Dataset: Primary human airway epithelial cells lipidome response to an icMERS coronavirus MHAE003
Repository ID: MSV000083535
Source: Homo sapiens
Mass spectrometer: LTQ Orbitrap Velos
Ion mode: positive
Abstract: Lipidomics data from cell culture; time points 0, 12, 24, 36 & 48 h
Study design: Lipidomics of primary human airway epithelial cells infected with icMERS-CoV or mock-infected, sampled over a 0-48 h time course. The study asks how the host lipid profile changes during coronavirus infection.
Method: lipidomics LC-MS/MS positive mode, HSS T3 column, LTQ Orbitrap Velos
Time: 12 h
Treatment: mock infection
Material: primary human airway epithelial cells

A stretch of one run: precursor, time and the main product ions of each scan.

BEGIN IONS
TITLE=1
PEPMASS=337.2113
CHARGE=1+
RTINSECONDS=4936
125.931 69
133.164 31
135.157 32
155.036 33
161.205 71
179.230 92
189.198 25
195.237 58
197.163 24
201.241 32
211.046 24
225.756 36
239.280 51
247.289 22
252.307 42
275.186 28
293.327 60
299.190 35
307.265 37
319.397 999
320.370 179
END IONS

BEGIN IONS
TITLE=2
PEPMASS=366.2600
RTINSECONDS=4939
200.236 36
225.971 54
227.273 65
235.209 48
246.290 38
248.291 31
253.201 57
266.247 61
279.285 103
280.283 44
281.196 91
288.157 38
291.343 42
294.329 118
296.353 30
309.271 83
321.727 54
323.207 46
324.330 214
331.313 62
336.331 47
348.339 999
357.887 36
END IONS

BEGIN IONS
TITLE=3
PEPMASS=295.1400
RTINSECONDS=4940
121.154 40
126.877 64
157.196 37
182.232 299
183.231 262
223.852 39
236.152 102
239.202 69
242.262 29
252.303 243
254.281 43
278.339 999
279.000 79
END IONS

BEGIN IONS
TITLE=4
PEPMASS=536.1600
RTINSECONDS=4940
149.045 349
167.055 131
221.084 89
223.063 83
239.094 60
281.051 486
299.061 869
302.908 91
304.904 32
320.919 172
322.914 90
341.017 47
344.975 122
358.843 91
359.028 131
392.850 37
415.036 488
417.856 442
433.852 67
434.859 99
451.862 138
476.758 111
476.869 999
494.767 22
494.879 30
503.106 68
END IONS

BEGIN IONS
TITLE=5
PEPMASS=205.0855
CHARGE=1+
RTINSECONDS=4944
98.048 39
121.146 254
121.884 35
147.121 179
149.167 712
150.835 60
161.172 133
163.111 999
164.155 275
188.242 118
END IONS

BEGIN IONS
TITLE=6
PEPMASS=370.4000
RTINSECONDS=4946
139.165 78
168.929 47
195.104 74
203.063 48
212.242 73
219.218 68
237.254 44
283.314 63
285.152 198
288.319 57
289.124 63
294.292 133
296.267 117
299.166 142
303.314 62
310.284 455
311.168 182
312.363 364
313.226 83
323.752 53
328.294 248
329.183 218
335.680 140
338.345 75
339.980 77
341.398 59
353.380 999
354.081 114
END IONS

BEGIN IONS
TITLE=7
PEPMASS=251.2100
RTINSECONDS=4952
100.110 107
118.003 215
127.101 154
136.174 115
159.168 95
180.997 150
193.224 999
221.104 109
223.257 204
235.093 338
END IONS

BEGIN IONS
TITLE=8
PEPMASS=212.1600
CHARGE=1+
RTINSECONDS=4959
99.067 27
126.058 525
126.893 51
127.998 89
137.037 164
171.169 23
194.219 999
END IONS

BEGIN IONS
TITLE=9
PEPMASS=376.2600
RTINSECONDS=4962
140.085 187
203.219 44
213.235 86
230.178 44
232.046 41
259.223 158
260.313 54
286.189 65
291.235 152
292.234 47
293.358 133
302.305 129
302.998 45
313.352 44
316.233 273
317.181 158
318.226 751
319.151 129
328.367 218
330.375 60
331.321 74
334.342 47
341.251 61
346.250 157
357.376 51
358.328 999
359.359 340
366.976 68
END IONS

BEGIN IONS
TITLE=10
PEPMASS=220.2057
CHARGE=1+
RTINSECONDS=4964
75.042 22
88.104 57
93.086 57
108.088 65
128.161 61
134.028 41
138.908 75
143.187 22
145.175 108
147.176 70
148.113 78
150.185 214
152.118 43
158.045 29
161.156 276
174.015 63
178.232 358
202.239 999
203.918 121
END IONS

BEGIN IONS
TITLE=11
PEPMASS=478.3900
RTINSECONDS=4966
179.208 66
335.370 53
357.378 57
359.366 98
360.073 59
361.140 108
362.324 91
380.429 89
387.679 53
393.258 161
394.159 102
405.347 60
415.357 94
418.408 361
419.283 238
420.287 481
421.396 154
432.684 56
433.446 86
434.301 121
435.268 76
436.304 94
438.245 56
442.392 96
443.538 55
460.528 999
461.475 571
469.821 60
END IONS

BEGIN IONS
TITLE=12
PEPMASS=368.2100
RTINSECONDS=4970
104.872 191
138.095 203
160.193 180
173.130 365
200.242 208
224.285 203
242.232 304
254.312 212
280.314 279
283.337 728
283.955 221
285.317 410
305.320 416
311.319 495
322.819 509
326.341 999
332.703 286
334.362 179
339.260 171
END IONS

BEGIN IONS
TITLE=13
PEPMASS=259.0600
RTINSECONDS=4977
128.973 86
148.124 49
149.181 25
155.154 29
157.165 70
160.200 48
168.207 35
172.180 23
176.206 62
184.112 108
186.158 23
189.212 87
200.223 166
201.218 46
208.783 37
213.241 42
214.123 28
216.178 113
218.168 65
229.216 421
240.276 204
241.249 999
242.185 341
242.930 57
END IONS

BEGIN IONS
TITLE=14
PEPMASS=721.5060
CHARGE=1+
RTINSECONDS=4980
184.143 956
185.158 115
300.364 120
481.127 158
534.609 115
535.525 167
537.204 130
578.862 114
580.761 368
595.451 585
597.841 258
606.795 158
621.744 121
623.752 192
636.367 607
637.389 130
661.134 332
661.738 402
663.165 492
663.925 213
676.940 145
677.817 177
678.969 209
679.698 125
685.905 124
703.055 549
703.785 999
704.759 676
END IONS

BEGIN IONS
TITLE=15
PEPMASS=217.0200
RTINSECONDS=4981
111.065 52
119.874 29
143.170 149
144.985 29
147.024 34
155.191 234
157.193 999
160.141 35
161.212 48
173.212 402
175.119 80
185.045 54
201.128 48
212.799 44
END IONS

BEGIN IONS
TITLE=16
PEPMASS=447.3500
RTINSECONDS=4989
85.112 223
99.116 174
141.144 599
149.049 48
193.148 20
235.264 75
289.183 999
307.283 331
308.130 27
362.207 78
385.366 21
387.260 122
389.251 70
390.268 23
403.416 27
404.433 24
406.358 25
418.256 25
428.989 46
431.277 288
431.901 21
END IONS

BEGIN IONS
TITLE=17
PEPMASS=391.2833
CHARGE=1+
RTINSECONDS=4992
149.057 715
167.109 171
261.230 142
279.278 999
END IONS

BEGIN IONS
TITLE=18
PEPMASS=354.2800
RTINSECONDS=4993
103.114 999
175.153 585
175.914 22
294.245 20
337.376 327
END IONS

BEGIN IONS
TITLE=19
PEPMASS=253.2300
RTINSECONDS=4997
138.057 999
139.081 415
150.855 20
168.105 31
179.030 35
193.224 151
211.246 343
211.989 48
END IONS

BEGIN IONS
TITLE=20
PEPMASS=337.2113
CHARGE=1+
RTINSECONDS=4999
121.065 20
151.125 67
155.200 59
167.146 45
179.229 75
183.191 20
203.221 25
220.278 21
240.295 29
249.286 35
251.056 62
252.245 28
255.235 51
259.290 58
267.113 24
275.102 30
277.265 285
278.257 73
279.245 191
280.346 62
294.260 51
295.343 168
305.747 24
309.292 46
319.356 999
END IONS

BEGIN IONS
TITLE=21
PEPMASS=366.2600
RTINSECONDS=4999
117.987 192
154.120 999
218.251 207
221.082 213
256.189 191
268.302 384
273.791 242
320.284 196
338.103 183
342.368 202
END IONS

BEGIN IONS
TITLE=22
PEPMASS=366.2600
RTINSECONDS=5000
124.090 36
154.144 192
155.999 38
193.198 39
203.090 37
220.950 47
225.182 97
235.214 43
250.080 27
254.245 92
269.271 42
279.280 36
281.196 135
285.347 33
289.216 32
295.285 33
304.280 33
307.261 94
308.345 96
309.287 61
322.319 53
323.211 62
324.286 133
330.298 46
334.335 33
338.367 36
348.342 999
349.368 414
END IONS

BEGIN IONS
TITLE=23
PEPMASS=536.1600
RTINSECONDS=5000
149.044 369
167.055 133
221.084 84
223.063 92
239.095 69
281.050 510
299.061 999
302.907 58
304.904 35
320.919 124
322.914 81
341.017 63
344.975 119
358.843 83
359.028 142
392.849 34
415.035 519
417.856 390
433.850 58
434.859 78
451.861 97
476.757 87
476.869 854
494.882 30
503.106 77
END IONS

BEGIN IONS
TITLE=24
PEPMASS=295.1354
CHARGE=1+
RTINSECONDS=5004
123.120 123
138.143 668
140.170 999
179.137 138
194.172 76
209.268 239
210.246 140
221.267 128
239.180 396
249.270 100
251.214 131
260.087 64
262.111 65
END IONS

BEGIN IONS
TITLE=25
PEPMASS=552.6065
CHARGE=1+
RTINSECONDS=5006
534.830 999
535.836 421
END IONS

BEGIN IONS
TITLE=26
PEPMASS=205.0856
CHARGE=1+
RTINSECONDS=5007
102.131 32
103.961 72
145.193 166
146.892 88
149.163 999
159.029 24
163.152 785
164.091 142
169.070 135
188.232 540
END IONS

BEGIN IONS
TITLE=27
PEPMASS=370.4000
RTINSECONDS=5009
100.111 30
132.127 75
195.079 57
227.204 160
239.288 33
251.202 36
253.245 61
255.167 57
268.086 60
269.163 36
283.279 34
285.115 375
286.149 127
295.196 150
296.353 32
301.286 37
306.371 29
308.369 30
312.225 145
313.317 75
314.376 31
325.380 84
326.303 44
329.308 307
330.000 35
335.379 143
341.929 35
353.419 999
END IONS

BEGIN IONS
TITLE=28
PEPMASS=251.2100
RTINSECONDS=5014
117.144 46
123.055 35
124.155 156
133.169 34
134.147 27
139.166 93
154.159 999
155.046 37
179.197 157
180.181 71
193.190 101
194.210 238
195.094 31
209.228 43
215.259 31
233.265 376
234.228 162
END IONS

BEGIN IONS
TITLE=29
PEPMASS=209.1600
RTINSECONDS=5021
113.118 28
135.086 28
149.051 570
151.160 53
152.174 201
163.198 56
164.210 36
167.102 413
168.074 54
191.131 999
192.223 53
END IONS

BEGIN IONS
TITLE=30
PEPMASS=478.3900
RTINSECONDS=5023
95.085 27
102.128 130
103.131 21
107.966 22
167.993 40
263.898 33
304.903 155
322.914 331
359.844 30
360.838 310
394.845 22
418.854 143
419.852 999
437.862 38
END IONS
